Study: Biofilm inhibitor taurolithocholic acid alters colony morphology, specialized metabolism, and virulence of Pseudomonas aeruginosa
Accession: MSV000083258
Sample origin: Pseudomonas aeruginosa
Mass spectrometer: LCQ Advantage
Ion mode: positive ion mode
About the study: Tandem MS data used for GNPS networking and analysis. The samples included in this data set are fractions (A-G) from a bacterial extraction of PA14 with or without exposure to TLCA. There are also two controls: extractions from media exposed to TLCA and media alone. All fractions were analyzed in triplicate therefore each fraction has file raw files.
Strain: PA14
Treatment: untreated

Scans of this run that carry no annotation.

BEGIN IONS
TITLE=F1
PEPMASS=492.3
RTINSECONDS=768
445.9 100
266.8 49
464.0 44
267.9 36
351.0 28
376.0 25
367.0 23
279.8 22
395.7 20
381.0 20
383.7 20
410.4 19
356.9 19
436.9 17
END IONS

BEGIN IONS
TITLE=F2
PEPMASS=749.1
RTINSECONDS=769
643.9 100
441.0 79
664.0 38
730.3 23
702.9 19
END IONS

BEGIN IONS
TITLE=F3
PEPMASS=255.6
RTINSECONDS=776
238.6 100
237.1 62
246.4 39
223.9 35
163.3 33
242.8 29
235.8 23
195.0 23
223.0 17
218.7 8
213.7 7
148.7 7
240.9 5
212.2 5
END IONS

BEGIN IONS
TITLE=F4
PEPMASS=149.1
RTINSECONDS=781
116.7 100
134.5 27
121.0 18
84.9 7
121.6 7
131.7 7
149.1 6
119.8 4
115.2 4
129.6 4
118.1 3
END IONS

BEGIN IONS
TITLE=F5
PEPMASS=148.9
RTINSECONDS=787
116.7 100
134.6 25
148.6 12
118.1 5
102.8 4
130.9 4
104.9 3
END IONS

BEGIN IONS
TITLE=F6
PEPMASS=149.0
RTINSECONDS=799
116.5 100
134.5 17
133.5 12
131.9 6
106.8 6
84.0 4
131.0 4
130.2 4
END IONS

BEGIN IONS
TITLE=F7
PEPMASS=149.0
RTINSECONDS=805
116.6 100
134.6 25
133.9 9
101.8 3
104.9 3
108.1 2
END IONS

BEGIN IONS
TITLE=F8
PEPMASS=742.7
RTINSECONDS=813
661.7 100
630.0 98
517.7 92
652.8 84
381.1 64
642.2 45
667.3 40
707.1 34
434.3 28
374.7 20
658.1 4
END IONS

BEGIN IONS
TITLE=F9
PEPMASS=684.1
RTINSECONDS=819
428.9 100
358.4 65
372.5 39
354.9 12
325.2 12
220.9 10
224.8 8
357.3 8
460.1 8
665.3 7
268.8 6
238.6 5
298.6 4
647.3 4
END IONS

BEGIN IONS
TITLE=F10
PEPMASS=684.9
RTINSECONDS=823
428.8 100
358.7 34
354.8 17
357.9 15
429.9 9
325.0 8
372.8 8
372.1 8
284.5 5
266.9 5
298.2 4
342.3 4
341.0 4
418.6 3
END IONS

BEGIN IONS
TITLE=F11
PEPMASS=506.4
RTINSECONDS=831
378.6 100
314.4 90
382.4 84
430.3 65
425.9 48
380.5 47
256.4 44
354.5 44
496.9 29
479.6 26
506.5 24
270.8 23
334.8 22
286.0 21
END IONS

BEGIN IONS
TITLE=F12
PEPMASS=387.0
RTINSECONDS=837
256.7 100
385.2 77
290.4 64
371.3 62
257.7 61
327.6 48
276.9 36
141.0 35
386.8 35
300.7 32
381.9 31
170.9 30
159.0 30
296.0 27
END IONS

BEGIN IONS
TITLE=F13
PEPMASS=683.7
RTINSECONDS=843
428.8 100
358.5 46
354.9 33
560.7 25
284.5 22
238.8 12
593.0 11
421.2 7
530.2 7
224.0 7
357.9 7
418.6 6
444.9 5
372.7 5
END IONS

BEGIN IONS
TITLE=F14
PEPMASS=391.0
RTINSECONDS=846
149.0 100
278.7 65
166.7 45
260.5 11
180.7 4
166.1 3
112.7 3
162.9 3
259.2 2
277.9 2
END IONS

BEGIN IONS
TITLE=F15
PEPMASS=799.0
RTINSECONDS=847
799.1 100
785.4 93
494.5 84
753.6 52
767.1 39
762.8 38
686.6 35
784.3 34
570.5 30
668.3 23
707.5 20
739.0 8
END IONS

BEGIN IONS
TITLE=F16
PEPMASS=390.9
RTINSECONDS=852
149.0 100
278.7 61
166.7 56
260.5 15
162.9 4
END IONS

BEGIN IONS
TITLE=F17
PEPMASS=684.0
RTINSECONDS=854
428.9 100
358.4 98
354.7 27
372.7 24
356.7 17
284.4 14
460.6 13
556.7 11
668.7 8
386.3 7
325.3 7
298.3 6
238.7 6
526.5 6
END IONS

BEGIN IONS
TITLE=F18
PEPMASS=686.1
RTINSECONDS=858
428.6 100
429.8 97
358.2 60
430.8 36
360.6 35
359.9 29
359.1 17
356.6 14
392.6 14
224.8 13
355.5 13
550.1 13
325.6 12
573.3 12
END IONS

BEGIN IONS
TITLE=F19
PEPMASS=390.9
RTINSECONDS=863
149.0 100
278.7 80
166.7 60
260.5 10
259.8 4
180.6 3
278.1 3
162.9 3
111.8 2
112.7 2
END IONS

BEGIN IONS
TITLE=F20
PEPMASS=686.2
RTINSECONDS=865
430.8 100
360.4 65
358.6 50
428.9 40
359.5 38
429.9 35
372.6 29
461.0 17
281.8 14
374.7 14
299.6 12
573.6 12
225.0 12
326.2 11
END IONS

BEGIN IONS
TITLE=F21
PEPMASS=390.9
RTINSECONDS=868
149.0 100
278.7 65
166.7 53
260.6 9
259.9 6
112.6 5
180.6 3
END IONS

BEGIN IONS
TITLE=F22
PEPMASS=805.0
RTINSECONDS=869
414.1 100
413.2 91
690.9 10
695.1 8
647.0 5
714.9 5
412.5 5
581.3 4
774.8 3
756.1 3
658.6 3
658.0 3
769.0 2
END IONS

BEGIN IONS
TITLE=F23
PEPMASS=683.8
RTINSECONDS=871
428.8 100
358.5 69
372.1 18
354.7 13
283.0 10
615.9 7
224.6 6
496.0 5
282.3 5
294.8 4
281.0 4
586.4 4
559.2 4
370.8 3
END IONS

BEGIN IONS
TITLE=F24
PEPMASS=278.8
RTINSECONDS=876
166.7 100
149.0 72
204.6 22
175.6 20
162.8 13
218.9 12
264.1 11
233.0 7
124.8 5
228.2 5
264.7 4
265.5 4
END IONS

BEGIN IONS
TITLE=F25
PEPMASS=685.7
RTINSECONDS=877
429.9 100
428.9 84
358.5 79
359.4 62
430.8 20
373.6 17
354.9 15
298.6 14
573.0 14
386.5 9
668.1 7
340.8 7
355.7 7
238.1 7
END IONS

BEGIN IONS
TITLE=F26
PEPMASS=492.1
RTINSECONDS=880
378.8 100
267.0 44
396.0 44
266.3 42
392.7 27
352.6 22
231.6 16
379.8 13
447.0 13
469.2 13
316.9 12
284.1 11
248.7 10
411.5 10
END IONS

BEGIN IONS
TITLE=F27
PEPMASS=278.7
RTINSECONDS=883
166.6 100
149.0 58
260.8 15
278.5 11
263.4 10
222.4 7
204.7 7
206.9 7
264.4 7
203.5 6
237.0 6
232.9 6
214.9 5
178.5 5
END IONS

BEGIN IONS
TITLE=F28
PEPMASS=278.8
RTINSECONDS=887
166.6 100
148.9 75
204.6 48
256.3 10
278.9 8
110.0 7
237.1 7
266.9 7
261.0 5
163.0 4
234.8 2
223.0 2
112.6 2
END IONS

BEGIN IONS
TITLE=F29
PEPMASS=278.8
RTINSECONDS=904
148.9 100
204.5 98
166.7 93
268.7 31
260.5 17
252.6 16
261.6 13
249.8 12
246.8 11
190.8 11
206.5 8
250.9 7
176.6 7
213.9 6
END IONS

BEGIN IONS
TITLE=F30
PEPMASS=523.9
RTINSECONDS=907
410.7 100
396.5 96
419.8 55
200.9 54
479.3 38
349.5 32
382.2 32
435.6 28
522.1 15
510.0 14
523.8 13
334.6 11
267.8 10
297.5 9
END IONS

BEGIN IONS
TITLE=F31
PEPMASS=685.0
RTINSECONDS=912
428.8 100
358.5 63
429.9 25
354.7 12
372.5 11
239.7 8
357.0 7
357.7 7
359.6 6
341.0 6
460.7 5
459.9 5
284.7 4
298.7 4
END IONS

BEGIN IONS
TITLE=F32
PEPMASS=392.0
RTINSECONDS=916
149.0 100
278.7 75
166.8 46
260.5 11
279.7 4
180.6 4
150.2 3
112.6 3
167.7 2
END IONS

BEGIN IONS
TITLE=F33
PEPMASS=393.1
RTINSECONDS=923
149.0 100
279.8 74
150.0 59
166.8 53
278.8 30
167.8 27
261.0 16
261.7 14
151.0 7
260.0 5
112.6 5
180.7 5
113.5 4
280.7 3
END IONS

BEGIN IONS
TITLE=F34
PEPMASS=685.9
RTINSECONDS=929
429.8 100
428.8 74
359.4 66
358.4 64
430.9 30
360.4 22
355.1 19
269.6 15
372.7 12
373.7 11
460.3 10
356.0 10
342.7 8
572.9 8
END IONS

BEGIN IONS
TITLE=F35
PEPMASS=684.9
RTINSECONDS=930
428.8 100
358.5 66
429.9 24
372.6 17
359.5 14
354.9 11
357.5 11
342.3 7
460.4 7
284.7 7
356.1 6
386.8 6
418.6 5
390.7 5
END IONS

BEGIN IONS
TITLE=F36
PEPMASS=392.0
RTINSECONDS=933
149.0 100
278.7 66
166.8 51
260.4 16
163.1 6
180.8 5
279.8 4
259.5 4
112.6 4
166.1 3
END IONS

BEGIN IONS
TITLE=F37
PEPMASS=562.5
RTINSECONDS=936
399.8 100
546.3 71
547.5 62
561.0 59
528.4 43
492.7 40
404.5 39
310.6 32
388.3 32
453.3 30
536.1 27
203.0 26
490.7 22
543.1 8
END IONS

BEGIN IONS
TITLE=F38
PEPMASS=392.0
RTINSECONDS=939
149.0 100
278.8 62
166.8 52
260.2 7
260.8 7
278.0 5
163.1 4
166.1 3
112.4 3
END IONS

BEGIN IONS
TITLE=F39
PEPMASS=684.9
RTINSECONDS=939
428.8 100
358.5 50
359.6 13
354.9 12
372.6 8
298.7 7
429.7 7
342.4 6
460.4 5
325.1 5
284.9 5
268.8 5
340.8 4
266.8 4
END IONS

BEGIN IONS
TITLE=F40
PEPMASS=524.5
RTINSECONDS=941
469.2 100
505.8 70
295.3 69
469.9 66
311.8 58
479.0 49
440.4 46
151.0 39
289.8 39
468.5 31
407.2 26
412.9 18
369.0 15
341.0 13
END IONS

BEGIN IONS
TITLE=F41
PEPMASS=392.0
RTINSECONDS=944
149.0 100
278.7 60
166.8 41
260.6 10
259.8 6
149.9 4
163.1 4
278.0 3
180.6 3
112.6 2
166.1 2
279.8 2
END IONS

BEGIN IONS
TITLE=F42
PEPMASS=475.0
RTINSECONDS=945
352.3 100
334.5 83
366.3 80
380.5 41
394.0 28
379.6 26
394.6 19
222.6 16
348.5 14
363.0 14
365.3 12
378.4 11
350.9 11
364.3 10
END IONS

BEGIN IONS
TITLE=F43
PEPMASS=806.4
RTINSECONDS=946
414.2 100
411.1 59
413.0 58
601.9 53
660.8 44
635.8 44
692.9 36
693.6 27
364.6 24
574.1 20
664.3 15
506.3 14
415.1 14
723.9 11
END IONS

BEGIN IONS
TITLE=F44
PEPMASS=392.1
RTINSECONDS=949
149.0 100
278.7 71
166.8 50
260.6 17
112.7 3
279.8 3
259.7 3
150.0 2
163.0 2
165.7 2
END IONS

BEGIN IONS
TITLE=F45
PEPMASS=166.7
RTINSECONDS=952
149.0 100
134.8 87
152.6 80
166.8 23
120.0 21
120.6 8
104.8 6
END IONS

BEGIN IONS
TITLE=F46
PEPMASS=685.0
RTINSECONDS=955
428.8 100
358.6 61
429.8 28
372.4 19
359.5 17
354.8 15
325.0 8
357.7 7
342.2 7
356.0 6
460.5 6
341.0 4
238.5 4
356.8 4
END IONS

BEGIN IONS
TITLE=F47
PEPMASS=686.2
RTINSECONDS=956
430.8 100
358.5 44
429.7 32
360.4 31
356.8 30
428.8 25
357.8 20
359.5 15
342.6 13
461.9 12
341.6 10
374.6 10
355.9 8
299.8 8
END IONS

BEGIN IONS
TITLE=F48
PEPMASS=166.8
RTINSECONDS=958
152.6 100
148.9 61
134.7 54
166.6 41
133.7 9
120.0 8
162.7 7
149.6 7
137.9 5
120.9 4
151.2 2
147.6 2
END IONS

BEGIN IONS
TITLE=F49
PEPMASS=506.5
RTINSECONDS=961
394.9 100
368.4 78
234.7 43
326.9 33
431.1 26
470.2 26
506.8 21
353.6 20
184.7 20
393.8 20
392.1 15
399.0 15
351.1 14
425.1 11
END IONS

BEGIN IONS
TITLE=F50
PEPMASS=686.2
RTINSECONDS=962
428.8 100
430.9 85
358.6 81
429.9 73
360.4 64
359.7 31
573.1 27
373.6 17
374.6 17
357.8 15
356.8 15
461.1 12
372.7 11
284.8 11
END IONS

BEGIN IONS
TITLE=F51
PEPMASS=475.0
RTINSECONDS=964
352.3 100
334.6 68
366.2 57
380.4 45
394.2 27
348.8 19
316.9 16
365.0 13
362.7 13
348.1 7
350.4 7
392.5 7
366.8 7
474.9 6
END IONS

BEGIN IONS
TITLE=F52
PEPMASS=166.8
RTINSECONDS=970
148.9 100
134.7 91
152.7 56
166.5 42
120.0 42
152.0 17
132.6 4
138.3 4
121.7 3
END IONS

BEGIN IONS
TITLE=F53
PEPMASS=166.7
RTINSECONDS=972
134.6 100
148.9 95
152.6 51
166.6 46
119.9 24
149.5 15
151.8 12
91.0 10
104.8 6
120.6 6
106.7 5
133.8 4
110.7 4
END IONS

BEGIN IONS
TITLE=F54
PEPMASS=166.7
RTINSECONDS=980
149.0 100
134.7 88
152.5 66
166.5 30
120.1 20
70.9 10
138.9 8
120.9 7
133.9 6
151.1 6
130.5 6
80.8 3
133.1 3
END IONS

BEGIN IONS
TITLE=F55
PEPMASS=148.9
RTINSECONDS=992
116.7 100
134.5 21
129.7 9
106.8 8
91.8 5
147.0 3
131.0 3
131.8 2
END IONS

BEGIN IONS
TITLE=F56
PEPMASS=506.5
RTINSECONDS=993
294.9 100
426.1 99
404.6 52
415.2 36
256.3 29
391.8 24
445.8 19
441.4 14
322.8 13
359.4 13
439.3 12
458.9 12
424.4 11
456.5 9
END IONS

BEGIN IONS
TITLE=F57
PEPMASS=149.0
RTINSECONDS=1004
116.6 100
134.5 42
129.8 14
148.6 9
144.8 5
135.3 5
105.2 4
93.1 4
83.9 3
122.0 3
121.2 2
END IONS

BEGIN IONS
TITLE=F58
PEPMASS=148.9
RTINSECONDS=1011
116.6 100
148.7 15
134.6 14
101.6 5
106.9 5
129.9 4
114.9 4
END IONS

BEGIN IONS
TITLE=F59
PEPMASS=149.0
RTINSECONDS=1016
116.7 100
134.7 16
131.9 8
115.3 8
129.8 4
130.9 4
102.0 2
END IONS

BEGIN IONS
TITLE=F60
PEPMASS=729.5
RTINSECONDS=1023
648.2 100
504.8 18
452.5 18
510.7 17
729.4 15
356.5 14
618.0 12
617.3 10
646.9 3
END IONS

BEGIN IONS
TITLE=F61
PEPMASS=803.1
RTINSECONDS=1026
786.2 100
774.3 55
385.1 38
638.6 20
413.2 20
803.4 18
352.7 17
751.1 14
646.9 14
767.0 13
592.3 13
444.5 12
784.8 10
772.3 7
END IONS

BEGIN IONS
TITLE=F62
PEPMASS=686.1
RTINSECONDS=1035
429.9 100
428.9 80
358.5 71
430.8 58
359.8 38
360.6 34
372.9 23
374.5 16
356.1 15
341.9 13
238.7 12
354.8 11
357.0 10
284.7 10
END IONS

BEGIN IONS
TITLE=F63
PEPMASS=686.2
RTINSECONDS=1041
430.7 100
358.4 62
429.8 57
428.8 54
360.5 42
359.5 32
573.0 24
355.8 21
284.7 16
372.5 15
340.9 11
374.5 11
341.8 10
344.6 10
END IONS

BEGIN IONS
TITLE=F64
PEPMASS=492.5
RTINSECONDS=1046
412.3 100
381.0 85
418.9 52
300.4 52
398.3 49
268.7 43
352.3 38
411.3 38
334.7 36
379.7 35
397.2 30
361.4 28
267.7 26
366.5 24
END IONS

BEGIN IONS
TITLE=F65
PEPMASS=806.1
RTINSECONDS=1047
414.1 100
413.0 94
415.1 92
526.8 24
768.3 22
628.3 19
646.9 16
618.8 15
426.6 15
770.3 14
334.3 8
475.8 7
758.8 5
760.5 5
END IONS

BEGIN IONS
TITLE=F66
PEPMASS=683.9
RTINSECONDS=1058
428.7 100
358.5 77
372.6 15
354.7 15
460.3 11
340.8 5
342.5 5
284.6 4
325.1 4
372.0 4
268.8 3
385.2 3
298.8 3
371.0 2
END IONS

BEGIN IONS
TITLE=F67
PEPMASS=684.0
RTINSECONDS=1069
428.8 100
358.5 79
372.5 18
354.9 11
325.2 8
460.4 8
298.7 6
340.9 5
356.5 4
390.0 3
357.5 2
283.9 2
267.0 2
400.9 2
END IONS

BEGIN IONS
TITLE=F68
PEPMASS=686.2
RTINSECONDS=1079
430.9 100
429.8 87
428.8 68
358.4 55
359.5 42
357.3 39
360.5 30
573.0 27
372.3 23
355.0 22
327.2 20
284.8 19
374.7 17
268.8 16
END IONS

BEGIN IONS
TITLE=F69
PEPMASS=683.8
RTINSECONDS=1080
428.8 100
358.6 59
372.5 25
354.8 22
358.0 20
340.8 9
298.4 7
325.0 7
444.7 7
460.3 7
269.2 6
356.9 6
566.8 5
284.6 5
END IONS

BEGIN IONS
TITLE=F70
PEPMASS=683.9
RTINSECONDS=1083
428.9 100
358.5 49
372.6 18
354.8 15
325.1 7
298.4 7
342.6 7
357.9 7
460.3 5
284.6 5
427.8 4
340.9 4
356.6 3
326.3 3
END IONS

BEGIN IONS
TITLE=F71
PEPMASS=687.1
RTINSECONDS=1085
430.9 100
360.6 78
429.8 67
358.6 57
359.7 53
431.9 51
373.8 44
429.0 21
282.8 21
268.9 20
372.7 18
343.4 17
352.1 17
374.6 16
END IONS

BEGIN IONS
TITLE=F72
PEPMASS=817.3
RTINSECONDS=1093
732.8 100
616.6 66
755.2 60
330.6 50
779.9 46
612.3 37
713.7 35
431.1 32
817.6 28
714.5 28
799.3 13
532.0 13
788.9 6
755.9 6
END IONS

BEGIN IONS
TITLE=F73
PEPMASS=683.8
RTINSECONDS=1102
428.8 100
358.5 82
372.7 25
355.0 19
340.8 6
298.6 6
489.1 6
403.8 6
460.5 6
294.8 5
324.9 4
357.1 4
356.2 4
238.6 4
END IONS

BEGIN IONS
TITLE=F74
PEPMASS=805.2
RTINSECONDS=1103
414.1 100
413.1 93
430.4 13
659.8 9
301.1 7
787.1 7
380.7 7
661.1 5
445.7 5
706.3 3
670.9 3
761.6 3
END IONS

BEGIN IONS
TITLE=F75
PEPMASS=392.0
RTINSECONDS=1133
149.0 100
278.7 62
166.8 57
260.5 18
277.7 4
150.0 4
261.5 3
112.4 3
180.8 3
279.8 2
259.3 2
END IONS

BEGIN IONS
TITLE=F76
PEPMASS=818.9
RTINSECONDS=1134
342.9 100
354.2 69
297.4 56
730.5 46
642.1 39
769.3 33
428.1 24
791.0 21
800.9 19
717.9 17
563.0 17
784.6 12
675.2 12
818.6 11
END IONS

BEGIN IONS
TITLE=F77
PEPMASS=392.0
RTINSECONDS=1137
149.0 100
278.7 66
166.7 46
260.4 16
163.1 3
149.9 3
112.8 2
180.8 2
279.9 2
END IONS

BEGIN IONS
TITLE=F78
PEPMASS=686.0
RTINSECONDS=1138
429.8 100
359.4 60
430.8 52
358.4 43
429.0 42
360.5 30
374.0 16
326.4 13
372.2 11
354.9 11
356.0 11
340.8 10
373.0 9
461.9 8
END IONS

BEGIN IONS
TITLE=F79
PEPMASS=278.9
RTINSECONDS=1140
166.8 100
148.9 68
204.5 55
242.0 34
222.7 24
261.4 14
188.6 14
279.0 10
206.7 9
268.2 8
163.2 7
263.4 5
END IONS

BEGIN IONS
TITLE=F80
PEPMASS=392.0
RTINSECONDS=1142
149.0 100
278.8 65
166.7 58
260.4 17
150.1 6
278.2 6
163.0 5
279.8 4
112.4 3
180.6 3
167.6 2
END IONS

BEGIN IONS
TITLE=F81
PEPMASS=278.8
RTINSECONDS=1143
166.7 100
148.9 71
204.7 44
203.9 30
122.8 21
277.0 20
260.6 13
198.5 10
114.5 10
203.0 9
234.4 7
159.0 7
279.0 4
END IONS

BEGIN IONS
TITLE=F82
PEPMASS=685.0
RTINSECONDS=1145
428.8 100
429.8 53
358.5 53
354.9 19
372.7 16
359.5 15
460.5 13
373.6 8
284.6 6
357.7 6
298.6 6
685.3 6
402.0 5
355.8 4
END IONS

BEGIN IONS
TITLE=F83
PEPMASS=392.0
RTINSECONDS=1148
149.0 100
278.7 71
166.8 54
260.4 13
278.1 6
180.7 3
259.4 3
166.2 3
279.7 3
163.1 2
112.8 2
END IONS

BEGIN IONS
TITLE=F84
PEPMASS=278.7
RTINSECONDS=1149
166.7 100
204.4 50
260.7 31
231.7 21
149.0 17
206.8 13
279.1 10
275.5 7
254.0 6
274.7 6
214.1 4
END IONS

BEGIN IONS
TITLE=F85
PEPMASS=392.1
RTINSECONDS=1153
149.0 100
278.7 66
166.8 49
260.6 10
279.8 6
277.9 5
259.8 5
112.7 5
163.0 3
150.0 3
END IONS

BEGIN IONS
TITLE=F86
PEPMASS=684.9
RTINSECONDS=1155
428.9 100
358.5 60
429.9 19
359.4 12
354.8 11
372.6 7
324.9 6
342.0 6
284.7 6
340.9 5
356.8 4
357.8 4
355.9 4
373.6 4
END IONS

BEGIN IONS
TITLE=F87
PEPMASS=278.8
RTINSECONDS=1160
166.7 100
204.6 78
278.8 37
162.9 26
148.8 25
232.9 23
217.9 17
276.1 9
247.0 7
261.3 7
238.6 6
214.9 5
264.4 4
END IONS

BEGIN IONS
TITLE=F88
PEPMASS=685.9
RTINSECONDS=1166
429.8 100
428.7 59
358.7 41
430.8 40
359.6 29
360.6 25
358.0 14
460.6 11
639.1 9
269.0 9
372.6 9
354.9 9
573.1 9
373.8 9
END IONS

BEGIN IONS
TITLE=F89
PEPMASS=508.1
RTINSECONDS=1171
283.7 100
240.5 67
368.3 62
426.9 60
363.4 58
498.7 54
319.8 47
382.3 42
234.0 35
212.3 33
476.0 33
393.7 32
365.1 31
387.5 25
END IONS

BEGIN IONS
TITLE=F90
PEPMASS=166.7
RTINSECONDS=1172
149.0 100
134.7 79
152.6 20
119.9 16
134.0 6
106.6 5
117.6 4
103.0 3
163.2 3
120.7 3
END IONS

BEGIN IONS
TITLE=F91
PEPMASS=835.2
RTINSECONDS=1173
444.1 100
492.0 81
723.7 69
574.3 69
541.9 64
547.1 64
565.3 63
298.5 57
355.9 52
647.3 50
508.9 48
788.1 47
579.3 45
286.7 44
END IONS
